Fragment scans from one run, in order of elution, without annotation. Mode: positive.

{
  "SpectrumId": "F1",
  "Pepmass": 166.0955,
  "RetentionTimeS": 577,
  "peaks": [[83.059, 74], [105.069, 52], [108.067, 48], [124.085, 82], [125.084, 100], [138.090, 45]]
}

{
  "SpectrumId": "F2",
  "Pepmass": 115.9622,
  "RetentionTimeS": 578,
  "peaks": [[74.937, 100]]
}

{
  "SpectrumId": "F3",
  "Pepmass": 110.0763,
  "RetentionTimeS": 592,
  "peaks": [[88.008, 30], [92.054, 9], [97.017, 10], [110.076, 100]]
}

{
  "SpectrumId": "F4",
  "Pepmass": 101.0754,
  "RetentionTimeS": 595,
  "peaks": [[101.075, 100]]
}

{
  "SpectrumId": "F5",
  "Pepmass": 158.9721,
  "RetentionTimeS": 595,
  "peaks": [[90.978, 100], [117.077, 11], [117.968, 8], [119.069, 11], [120.079, 10], [130.053, 6], [133.996, 5]]
}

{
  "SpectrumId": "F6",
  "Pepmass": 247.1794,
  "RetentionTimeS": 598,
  "peaks": [[80.949, 10], [82.064, 7], [107.068, 7], [124.092, 100], [125.092, 11], [136.092, 7], [148.092, 18], [189.112, 8], [208.064, 9], [229.116, 10]]
}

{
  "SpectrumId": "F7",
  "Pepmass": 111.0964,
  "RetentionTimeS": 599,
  "peaks": [[83.996, 6], [88.009, 13], [89.005, 6], [111.097, 100]]
}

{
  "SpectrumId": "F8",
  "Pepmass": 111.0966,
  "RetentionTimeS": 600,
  "peaks": [[83.062, 7], [88.020, 7], [89.006, 6], [97.014, 5], [99.010, 8], [111.097, 100]]
}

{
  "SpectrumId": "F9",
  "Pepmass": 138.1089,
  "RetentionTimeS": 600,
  "peaks": [[95.078, 4], [97.080, 3], [120.063, 4], [122.083, 3], [138.110, 100]]
}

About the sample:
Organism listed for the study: Homo sapiens
MS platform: maXis
Preparation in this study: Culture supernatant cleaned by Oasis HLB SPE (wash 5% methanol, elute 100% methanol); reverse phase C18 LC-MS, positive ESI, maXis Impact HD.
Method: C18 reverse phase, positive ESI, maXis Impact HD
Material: culture supernatant
Extract: SPE, 100% methanol elution
Setting: anaerobic
Medium: brain heart infusion broth
Strain: Bacteroides vulgatus CL09T03C04
Dataset: HMP cultures full set
MassIVE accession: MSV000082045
